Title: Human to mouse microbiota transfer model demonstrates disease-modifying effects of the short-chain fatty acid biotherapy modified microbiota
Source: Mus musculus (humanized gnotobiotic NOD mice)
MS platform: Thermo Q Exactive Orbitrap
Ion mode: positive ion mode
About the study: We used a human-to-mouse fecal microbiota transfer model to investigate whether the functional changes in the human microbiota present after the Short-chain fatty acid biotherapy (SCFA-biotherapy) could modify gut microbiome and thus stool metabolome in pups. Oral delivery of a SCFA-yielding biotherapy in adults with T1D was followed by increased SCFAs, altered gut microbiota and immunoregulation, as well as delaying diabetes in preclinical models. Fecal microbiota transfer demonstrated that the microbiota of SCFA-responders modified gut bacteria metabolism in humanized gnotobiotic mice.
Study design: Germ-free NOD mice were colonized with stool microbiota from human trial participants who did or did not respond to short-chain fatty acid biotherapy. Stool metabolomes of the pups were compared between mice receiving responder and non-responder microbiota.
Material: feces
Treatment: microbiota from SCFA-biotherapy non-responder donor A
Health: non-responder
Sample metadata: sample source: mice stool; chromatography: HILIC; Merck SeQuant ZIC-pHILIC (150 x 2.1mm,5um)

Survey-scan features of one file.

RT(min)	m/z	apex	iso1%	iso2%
3.38	628.5175	9.4e5	-	-
3.38	504.3306	9.4e5	-	-
3.38	436.3794	9.0e5	-	-
3.38	328.2343	8.9e5	-	-
3.38	508.2740	8.6e5	-	-
3.40	469.2934	3.3e6	-	-
3.40	447.3830	2.5e6	32	-
3.40	573.4025	2.4e6	-	-
3.40	785.5897	1.6e6	-	-
3.40	398.3279	1.5e6	-	-
3.40	538.2901	1.3e6	-	-
3.40	849.4765	1.2e6	-	-
3.40	766.5751	1.1e6	-	-
3.40	413.3429	1.0e6	-	-
3.41	493.2934	2.3e6	-	-
3.41	449.3634	1.2e6	-	-
3.41	418.2972	1.2e6	-	-
3.41	425.2671	9.5e5	-	-
3.41	381.3001	9.2e5	-	-
3.41	416.3613	8.8e5	-	-
3.41	626.5013	8.6e5	-	-
3.43	362.2697	2.7e6	23	-
3.43	428.3608	2.3e6	-	-
3.43	441.3378	2.3e6	-	-
3.43	462.3625	2.2e6	-	-
3.43	732.5588	2.2e6	-	-
3.43	512.3054	1.8e6	-	-
3.43	300.2621	1.4e6	-	-
3.43	465.3927	1.4e6	-	-
3.43	301.2168	1.2e6	-	-
3.43	476.3759	1.2e6	-	-
3.43	408.3132	1.1e6	-	-
3.43	478.3905	9.6e5	-	-
3.44	471.2730	4.2e6	-	-
3.44	443.3525	3.5e6	-	-
3.44	479.3736	3.0e6	45	-
3.44	485.2881	2.3e6	42	-
3.44	453.2618	1.6e6	-	-
3.44	389.3088	1.6e6	-	-
3.44	218.1626	1.3e6	-	-
3.44	567.3188	1.2e6	-	-
3.44	344.2801	1.2e6	-	-
3.44	599.3419	1.1e6	-	-
3.44	470.2962	1.1e6	-	-
3.44	496.4010	1.1e6	-	-
3.44	518.2000	1.0e6	-	-
3.44	463.3440	9.6e5	-	-
3.44	367.2844	9.5e5	-	-
3.44	465.2629	8.9e5	-	-
3.46	411.3629	4.5e6	-	-
3.46	245.2269	4.2e6	-	-
3.46	327.2325	4.0e6	-	-
3.46	487.1940	1.2e6	-	-
3.46	436.3074	1.2e6	-	-
3.46	559.3865	1.0e6	-	-
3.47	946.5291	2.5e6	-	-
3.47	879.3816	1.8e6	-	-
3.47	358.3011	1.6e6	-	-
3.47	419.2430	1.5e6	-	-
3.47	325.2377	1.4e6	-	-
3.47	343.2274	1.3e6	-	-
3.47	365.2691	1.2e6	-	-
3.47	392.2818	1.2e6	-	-
3.47	456.2815	1.1e6	-	-
3.47	585.3312	1.1e6	-	-
3.47	372.2621	1.1e6	-	-
3.47	710.5758	1.0e6	-	-
3.47	259.2058	1.0e6	-	-
3.47	319.3039	9.6e5	-	-
3.47	345.2435	9.5e5	-	-
3.47	503.6554	8.6e5	-	-
3.49	467.2770	3.2e6	-	-
3.49	537.2861	3.1e6	-	-
3.49	219.1749	1.7e6	-	-
3.49	329.2492	1.7e6	-	-
3.49	509.2887	1.3e6	-	-
3.49	335.2586	1.2e6	-	-
3.49	482.2590	1.2e6	-	-
3.49	191.1073	1.1e6	-	-
3.49	429.3390	1.0e6	-	-
3.49	364.2851	9.5e5	-	-
3.49	958.6469	8.8e5	-	-
3.50	441.2628	1.8e6	-	-
3.50	570.3409	1.5e6	-	-
3.50	447.3479	1.4e6	-	-
3.50	319.2268	1.2e6	-	-
3.50	294.2149	1.1e6	-	-
3.50	586.3412	8.6e5	-	-
3.52	455.2781	4.5e6	-	-
3.52	318.3007	3.9e6	-	-
3.52	425.3425	2.3e6	-	-
3.52	483.2727	2.2e6	-	-
3.52	525.3078	2.2e6	-	-
3.52	303.2319	1.8e6	-	-
3.52	947.5322	1.7e6	-	-
3.52	265.2535	1.7e6	-	-
3.52	472.2765	1.5e6	-	-
3.52	93.0769	1.5e6	-	-
3.52	288.2538	1.5e6	-	-
3.52	259.1910	1.2e6	-	-
3.52	375.2525	1.2e6	-	-
3.52	524.2766	9.6e5	-	-
3.52	495.3671	9.4e5	-	-
3.52	493.3539	8.8e5	-	-
3.53	312.2540	3.8e6	24	-
3.55	439.3219	1.7e6	-	-
3.55	428.2131	1.4e6	-	-
3.55	485.1785	1.4e6	-	-
3.55	441.3012	1.3e6	-	-
3.55	119.0858	1.0e6	-	-
3.56	526.3139	3.1e6	30	-
3.56	489.2796	2.1e6	-	-
3.56	199.1699	2.0e6	-	-
3.56	478.3564	1.3e6	-	-
3.56	696.5412	1.3e6	-	-
3.56	317.2883	1.3e6	-	-
3.56	542.4068	1.1e6	-	-
3.56	380.2832	1.1e6	-	-
3.58	477.3573	1.6e6	-	-
3.58	149.0969	1.5e6	-	-
3.58	367.2482	1.2e6	-	-
3.58	452.2772	1.1e6	-	-
3.58	269.2118	1.1e6	-	-
3.58	264.2538	1.1e6	-	-
3.58	579.3188	9.4e5	-	-
3.58	445.3345	9.3e5	-	-
3.59	328.2498	2.1e6	-	-
3.59	475.3427	1.7e6	-	-
3.59	474.3001	1.2e6	-	-
3.59	482.3908	1.0e6	-	-
3.61	514.2912	2.4e6	-	-
3.61	660.5057	1.5e6	-	-
3.61	352.2554	1.3e6	-	-
3.61	223.1698	1.3e6	-	-
3.61	155.1070	1.1e6	-	-
3.61	243.2110	9.8e5	-	-
3.61	555.3181	8.6e5	-	-
3.62	386.2909	2.2e6	-	-
3.62	414.1956	2.1e6	-	-
3.62	383.3318	1.6e6	-	-
3.62	533.3407	1.2e6	-	-
3.62	417.2986	1.1e6	-	-
3.62	602.3077	1.1e6	-	-
3.62	384.1841	9.3e5	-	-
3.64	502.3533	3.2e6	-	-
3.64	545.3351	3.1e6	47	-
3.64	569.3361	3.0e6	-	-
3.64	371.2790	2.1e6	-	-
3.64	448.2513	2.0e6	-	-
3.64	510.2720	1.4e6	-	-
3.64	514.3620	1.3e6	-	-
3.64	838.6732	1.2e6	-	-
3.64	503.1897	1.2e6	-	-
3.64	680.9267	1.1e6	-	-
3.64	434.2919	9.8e5	-	-
3.64	135.1171	8.8e5	-	-
3.64	173.1178	8.7e5	-	-
3.65	324.2901	3.6e6	-	-
3.65	547.3504	3.5e6	37	-
3.65	457.3322	2.6e6	-	-
3.65	235.1698	2.5e6	-	-
3.65	584.3256	2.1e6	-	-
3.65	555.2821	1.9e6	40	-
3.65	295.1913	1.7e6	-	-
3.65	277.1807	1.6e6	-	-
3.65	458.2288	1.5e6	-	-
3.65	746.4647	1.5e6	57	-
3.65	307.2637	1.4e6	-	-
3.65	331.2665	1.4e6	-	-
3.65	416.2544	1.4e6	-	-
3.65	658.4122	1.4e6	-	-
3.65	376.2586	1.3e6	-	-
3.65	399.3276	1.3e6	-	-
3.65	615.3408	1.1e6	-	-
3.65	330.1736	1.1e6	-	-
3.65	415.3218	9.0e5	-	-
3.67	261.2217	2.9e6	-	-
3.67	488.2400	2.1e6	-	-
3.67	404.3016	1.3e6	-	-
3.67	95.0859	1.0e6	-	-
3.67	308.2436	9.2e5	-	-
3.67	555.3559	9.1e5	-	-
3.68	369.2636	2.9e6	-	-
3.68	460.2439	1.6e6	-	-
3.68	680.4242	1.1e6	-	-
3.68	249.1854	1.0e6	-	-
3.68	563.3202	9.8e5	-	-
3.68	394.2607	8.8e5	-	-
3.70	149.0237	1.9e6	-	-
3.70	586.2970	1.8e6	-	-
3.70	300.2901	1.4e6	-	-
3.70	614.3082	9.1e5	-	-
3.71	415.2124	2.6e6	-	-
3.71	557.2969	2.5e6	-	-
3.71	543.2814	2.4e6	-	-
3.71	508.3710	1.6e6	-	-
3.71	247.2272	1.5e6	-	-
3.71	849.3708	1.2e6	-	-
3.71	768.4769	1.1e6	72	-
3.73	313.2378	3.6e6	-	-
3.73	189.1280	1.5e6	-	-
3.73	443.3178	1.4e6	-	-
3.73	530.2867	1.2e6	-	-
3.73	405.3013	1.1e6	-	-
3.73	476.2400	1.0e6	-	-
3.73	123.1171	1.0e6	-	-
3.73	221.1542	9.8e5	-	-
3.73	503.3578	9.0e5	-	-
3.73	450.3591	8.6e5	-	-
3.74	236.1133	4.4e6	-	-
3.74	456.3192	1.3e6	-	-
3.74	159.0656	1.2e6	-	-
3.74	517.3002	9.0e5	-	-
3.76	647.5098	2.2e6	-	-
3.76	514.3691	1.1e6	-	-
3.76	391.3233	1.0e6	-	-
3.77	287.2222	2.8e6	-	-
3.77	724.4511	1.5e6	-	-
3.77	551.3094	1.2e6	-	-
3.77	571.3498	1.2e6	-	-
3.77	506.3549	1.1e6	-	-
3.77	880.3843	1.0e6	-	-
3.77	410.2299	1.0e6	-	-
3.77	499.2882	9.8e5	-	-
3.79	484.2693	3.1e6	-	-
3.79	633.3556	2.8e6	59	-
3.79	501.3076	2.8e6	-	-
3.79	703.4085	2.6e6	-	-
3.79	636.4003	1.6e6	-	-
3.79	233.1748	1.5e6	-	-
3.79	279.1592	1.3e6	-	-
3.79	307.1910	1.3e6	-	-
3.79	223.0969	1.2e6	-	-
3.79	474.3609	1.0e6	-	-
3.79	533.0054	9.8e5	-	-
3.79	265.1803	9.3e5	-	-
3.79	149.1328	8.9e5	-	-
3.80	395.2980	1.8e6	-	-
3.80	570.3616	1.8e6	-	-
3.80	321.2430	1.7e6	-	-
3.80	334.2955	1.3e6	-	-
3.80	481.3881	1.2e6	-	-
3.80	559.3123	1.2e6	-	-
3.80	494.3527	1.1e6	-	-
3.80	459.3135	1.1e6	-	-
3.80	408.3124	9.0e5	-	-
3.82	319.1908	2.1e6	-	-
3.82	390.3215	1.3e6	-	-
3.83	550.3434	3.3e6	-	-
3.83	558.3008	1.2e6	-	-
3.83	592.3735	1.1e6	-	-
3.85	553.3401	4.4e6	-	-
3.85	658.9140	1.1e6	-	-
3.85	636.9000	1.0e6	-	-
3.85	556.3849	1.0e6	-	-
3.86	158.1544	3.1e6	-	-
3.86	445.2919	1.6e6	-	-
3.86	481.3135	1.3e6	-	-
3.86	558.4006	1.1e6	-	-
3.86	476.3415	1.1e6	-	-
3.86	358.2705	1.0e6	-	-
3.86	453.3761	1.0e6	-	-
3.88	568.3414	3.6e6	-	-
3.88	378.2371	1.4e6	-	-
3.88	517.3334	1.3e6	-	-
3.88	697.3140	1.2e6	-	-
3.88	551.3466	9.9e5	-	-
3.89	233.1541	4.6e6	-	-
3.89	466.3288	2.1e6	-	-
3.89	275.2010	2.0e6	-	-
3.89	554.3417	1.9e6	-	-
3.89	614.3858	1.6e6	-	-
3.89	494.3856	1.5e6	-	-
3.89	433.3319	1.3e6	-	-
3.89	472.2767	9.6e5	-	-
3.91	587.3052	1.7e6	-	-
3.91	347.1719	1.3e6	-	-
3.91	207.1393	1.2e6	-	-
3.91	379.2476	1.2e6	-	-
3.91	490.3539	9.8e5	-	-
3.91	702.9403	9.2e5	-	-
3.91	471.3108	8.9e5	-	-
3.91	555.3528	8.6e5	-	-
3.92	570.3575	2.0e6	-	-
3.92	217.1076	1.7e6	-	-
3.92	526.3776	1.5e6	-	-
3.92	316.3217	1.4e6	-	-
3.92	314.1789	1.2e6	-	-
3.92	406.2339	1.2e6	-	-
3.94	489.3123	3.3e6	-	-
3.94	480.3457	2.9e6	-	-
3.94	464.3142	2.6e6	-	-
3.94	133.0861	2.5e6	-	-
3.94	145.1226	2.0e6	-	-
3.94	561.2923	1.9e6	-	-
3.94	507.3680	1.2e6	-	-
3.94	740.4636	1.2e6	-	-
3.94	305.2120	1.1e6	-	-
3.94	361.2380	1.1e6	-	-
3.94	530.3709	1.1e6	-	-
3.94	171.1133	8.8e5	-	-
3.95	289.2937	1.1e6	-	-
3.95	426.3575	1.0e6	-	-
3.95	231.1384	1.0e6	-	-
3.95	447.3486	9.2e5	-	-
3.95	402.2038	8.7e5	-	-
3.95	768.4756	8.7e5	-	-
3.97	533.2961	3.8e6	-	-
3.97	228.1962	3.7e6	-	-
3.97	264.1811	2.0e6	-	-
3.97	465.3189	1.4e6	-	-
3.97	479.2965	1.2e6	-	-
3.97	223.1698	1.1e6	-	-
3.97	469.3321	1.1e6	-	-
3.97	493.3530	1.1e6	-	-
3.97	648.5143	1.0e6	-	-
3.97	510.3829	1.0e6	-	-
3.97	535.3113	9.8e5	-	-
3.97	604.3086	9.3e5	-	-
3.98	459.3477	2.7e6	-	-
3.98	525.2721	2.6e6	-	-
3.98	253.2168	1.5e6	-	-
3.98	583.2561	1.4e6	-	-
3.98	590.3070	1.3e6	-	-
3.98	600.3203	1.3e6	-	-
3.98	652.4126	1.2e6	-	-
3.98	592.3712	1.2e6	-	-
3.98	359.2793	1.2e6	-	-
3.98	89.0598	1.1e6	-	-
4.00	341.2689	1.5e6	-	-
4.00	724.4531	1.0e6	-	-
4.00	118.0653	9.9e5	-	-
4.00	309.2796	9.4e5	-	-
4.01	478.2933	3.5e6	-	-
4.01	504.3699	2.6e6	-	-
4.01	358.1323	1.9e6	-	-
4.01	487.3427	1.9e6	-	-
4.01	407.2794	1.7e6	-	-
4.01	289.2380	1.5e6	-	-
4.01	534.2998	1.4e6	-	-
4.01	233.1322	1.4e6	-	-
4.01	582.3087	1.1e6	-	-
4.01	400.3428	9.6e5	-	-
4.01	267.1595	8.8e5	-	-
4.03	480.3093	3.9e6	-	-
4.03	234.1491	3.0e6	-	-
4.03	589.3021	2.9e6	-	-
4.03	271.2273	1.8e6	-	-
4.03	416.2166	1.2e6	-	-
4.03	436.2451	1.1e6	-	-
4.04	363.1955	3.5e6	-	-
4.04	542.3256	9.9e5	-	-
4.04	171.1132	8.7e5	-	-
4.06	348.2749	4.5e6	29	-
4.06	288.2902	4.5e6	-	-
4.06	459.3829	1.8e6	-	-
4.06	268.2275	1.8e6	-	-
4.06	696.4379	1.6e6	-	-
4.06	454.2617	1.2e6	-	-
4.06	334.2673	1.0e6	-	-
4.06	180.1598	9.6e5	-	-
4.06	289.2535	9.2e5	-	-
4.06	435.3474	9.0e5	-	-
4.07	398.1829	2.8e6	-	-
4.07	412.2704	1.6e6	-	-
4.07	398.3269	1.5e6	-	-
4.07	492.3712	1.4e6	-	-
4.07	658.9141	1.2e6	-	-
4.07	249.1489	1.1e6	-	-
4.07	368.2186	1.1e6	-	-
4.07	221.1542	9.4e5	-	-
4.07	476.2742	8.7e5	-	-
4.07	354.1357	8.7e5	-	-
4.09	163.1332	3.3e6	-	-
4.09	323.2584	1.5e6	-	-
4.09	510.3538	1.5e6	-	-
4.09	608.3865	1.3e6	-	-
4.09	239.1642	9.6e5	-	-
4.10	438.2992	3.1e6	-	-
4.10	431.3154	1.7e6	-	-
4.10	512.3069	8.6e5	-	-
4.12	305.2499	2.1e6	-	-
4.12	349.1794	2.0e6	-	-
4.12	344.2573	2.0e6	-	-
4.12	282.2797	1.8e6	-	-
4.12	288.2542	9.7e5	-	-
4.12	429.3406	9.2e5	-	-
4.13	478.2558	2.8e6	31	-
4.13	452.2766	1.8e6	-	-
4.13	401.2677	1.6e6	-	-
4.13	379.2482	1.1e6	-	-
4.13	440.3607	9.8e5	-	-
4.13	345.1834	9.0e5	-	-
4.15	229.1440	4.2e6	-	-
4.15	333.2640	4.1e6	-	-
4.15	473.3274	1.5e6	-	-
4.15	326.3059	1.3e6	-	-
4.15	319.2272	1.3e6	-	-
4.15	346.1325	1.0e6	-	-
4.15	352.2556	1.0e6	-	-
